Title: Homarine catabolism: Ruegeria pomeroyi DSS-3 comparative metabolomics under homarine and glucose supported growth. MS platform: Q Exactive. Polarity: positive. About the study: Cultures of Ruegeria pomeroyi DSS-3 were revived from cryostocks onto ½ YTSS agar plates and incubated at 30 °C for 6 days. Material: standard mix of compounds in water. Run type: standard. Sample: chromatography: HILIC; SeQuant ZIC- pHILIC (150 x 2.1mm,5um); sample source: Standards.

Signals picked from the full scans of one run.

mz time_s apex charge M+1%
162.0502 503 3.9e4 - -
329.2797 503 3.9e4 - -
84.0580 503 2.7e4 - -
154.0863 503 2.1e4 - -
182.0480 505 1.3e5 - -
103.7955 505 4.0e4 - -
158.0812 505 2.8e4 - -
254.0999 506 1.5e5 - -
207.0190 506 5.1e4 - -
104.3475 506 4.0e4 - -
82.0532 506 3.9e4 - -
113.0461 506 3.1e4 - -
164.1362 506 2.9e4 - -
241.0683 507 1.4e5 - -
214.1074 507 9.0e4 - -
276.0819 507 4.5e4 - -
397.2697 507 3.5e4 - -
226.1590 507 3.3e4 - -
265.1360 507 2.6e4 - -
127.0867 508 2.3e5 - -
84.0449 508 2.2e5 - -
109.0764 508 2.1e5 - -
111.0556 508 2.1e5 - -
145.0972 508 2.1e5 - -
306.1181 508 2.0e5 - -
103.0871 508 1.9e5 - -
176.0927 508 1.8e5 - -
233.1147 508 1.5e5 - -
221.1030 508 1.2e5 - -
195.1235 508 1.1e5 - -
129.0660 508 9.6e4 - -
192.0878 508 8.6e4 - -
107.0607 508 7.8e4 - -
198.1237 508 7.4e4 - -
128.0761 508 6.4e4 - -
252.1446 508 5.8e4 - -
298.0968 508 5.1e4 - -
133.0761 508 4.3e4 - -
180.0445 509 3.9e4 - -
299.0736 509 3.6e4 - -
310.0952 510 5.0e4 - -
199.1694 510 2.5e4 - -
142.0863 512 2.0e4 - -
311.0737 514 1.1e5 - -
174.0761 514 5.6e4 - -
237.0733 514 5.3e4 - -
396.9160 514 4.3e4 - -
445.1649 514 3.3e4 - -
329.2797 514 2.7e4 - -
193.0949 514 2.6e4 - -
177.0547 514 8.9e4 - -
127.0367 515 2.5e4 - -
255.0838 516 5.5e4 - -
90.0555 516 3.8e4 - -
150.0267 516 3.4e4 - -
234.1856 516 3.1e4 - -
266.1001 516 3.0e4 - -
112.0621 516 2.3e4 - -
261.1210 517 1.1e5 - -
105.0427 517 4.1e4 - -
61.0485 517 3.4e4 - -
142.1228 517 2.9e4 - -
216.0667 517 2.8e4 - -
154.1227 517 2.6e4 - -
173.1286 517 2.4e4 - -
221.0843 518 5.5e4 - -
149.0823 518 2.9e4 - -
384.3584 518 2.7e4 - -
147.0804 518 2.7e4 - -
96.0554 518 2.1e4 - -
194.1177 519 1.8e5 - -
273.0944 519 1.1e5 - -
274.2743 520 4.0e4 - -
162.0087 520 3.5e4 - -
217.1072 520 2.7e4 - -
239.0888 521 6.1e4 - -
116.0709 521 5.8e4 - -
108.0812 521 5.4e4 - -
133.0609 521 2.7e4 - -
163.0754 522 3.8e4 - -
102.0666 523 1.3e5 - -
125.0712 523 9.0e4 - -
222.1122 524 4.5e4 - -
103.0547 524 4.2e4 - -
176.1395 524 8.1e4 - -
343.2954 524 6.2e4 - -
260.0585 525 1.6e5 - -
91.0296 525 1.1e5 - -
316.1882 525 9.6e4 - -
120.0528 525 8.8e4 - -
241.1546 525 7.9e4 - -
116.1069 525 4.0e4 - -
93.0219 526 1.1e5 - -
226.0451 526 8.9e4 - -
151.0226 526 6.2e4 - -
164.0704 526 6.2e4 - -
402.1758 528 1.4e5 - -
223.1077 528 1.2e5 - -
391.2840 528 1.1e5 - -
146.0812 529 2.4e5 - -
62.0193 529 1.2e5 - -
121.0568 529 9.4e4 - -
180.0883 531 2.3e5 - -
152.0472 531 9.7e4 - -
118.1228 531 6.2e4 - -
77.0426 532 1.5e5 - -
61.0114 532 1.4e5 - -
210.0172 532 1.2e5 - -
106.0087 532 9.6e4 - -
143.0137 533 1.8e5 - -
75.0270 533 1.4e5 - -
105.0550 534 2.0e5 - -
324.1652 534 1.8e5 - -
159.5715 534 1.2e5 - -
123.8975 534 9.2e4 - -
189.0757 534 2.2e5 - -
160.6246 534 1.5e5 - -
353.0812 534 1.2e5 - -
244.0306 535 1.4e5 - -
134.0813 536 2.4e5 - -
117.0549 536 1.5e5 - -
123.9426 536 9.2e4 - -
128.0706 536 9.0e4 - -
60.0582 538 1.8e5 - -
341.1737 538 1.3e5 - -
100.0761 539 2.1e5 - -
93.0219 541 9.1e4 - -
162.1125 541 7.1e4 - -
84.0562 542 2.4e5 - -
176.1394 542 2.2e5 - -
99.0557 542 2.1e5 - -
87.0559 542 2.1e5 - -
72.0815 542 1.9e5 - -
132.1021 542 1.8e5 - -
90.0919 542 1.6e5 - -
138.0662 542 1.2e5 - -
84.0450 542 1.2e5 - -
111.0557 542 1.2e5 - -
180.0445 542 1.0e5 - -
93.0408 542 6.8e4 - -
94.0656 544 5.6e4 - -
304.1503 544 8.8e4 - -
339.3452 544 8.0e4 - -
133.0611 544 6.9e4 - -
313.1433 544 4.6e4 - -
175.1231 546 6.6e4 - -
400.8872 546 5.2e4 - -
213.0937 546 4.1e4 - -
190.0499 547 6.0e4 - -
143.1179 548 2.3e5 - -
399.2213 548 2.1e5 1 24
267.1009 548 1.8e5 - -
233.0873 548 7.7e4 - -
250.9881 548 4.1e4 - -
118.1229 550 6.0e4 - -
147.1128 550 5.7e4 - -
161.0965 551 3.9e4 - -
343.2953 551 3.5e4 - -
91.0296 552 9.0e4 - -
152.0473 552 7.0e4 - -
294.2065 552 6.1e4 - -
573.2447 552 5.1e4 - -
166.0838 552 5.1e4 - -
536.1655 552 3.7e4 - -
157.1700 553 4.8e4 - -
125.0712 553 4.2e4 - -
212.1434 553 3.9e4 - -
306.1180 554 1.4e5 - -
150.0268 554 5.0e4 - -
329.2798 554 4.2e4 - -
236.0729 554 3.8e4 - -
166.1228 554 3.1e4 - -
265.0086 554 2.9e4 - -
293.1243 555 4.3e4 - -
252.1443 555 4.1e4 - -
95.0245 556 1.8e5 - -
311.0736 556 9.7e4 - -
198.1852 556 4.3e4 - -
194.0480 557 1.4e5 - -
229.0682 557 1.1e5 - -
249.0347 558 1.4e5 - -
223.1010 558 1.0e5 - -
327.1583 558 6.9e4 - -
222.1125 558 5.1e4 - -
156.1020 558 3.2e4 - -
300.0745 559 7.7e4 - -
439.1436 559 6.0e4 - -
165.0214 559 5.8e4 - -
123.9387 559 4.5e4 - -
115.7465 559 4.1e4 - -
116.3965 559 3.7e4 - -
120.0908 559 3.3e4 - -
453.0981 560 1.3e5 - -
105.0550 560 6.3e4 - -
88.0480 560 4.4e4 - -
298.0969 560 3.6e4 - -
94.0456 560 2.6e4 - -
250.1285 561 1.7e5 - -
320.1340 561 1.6e5 - -
308.1338 561 1.4e5 - -
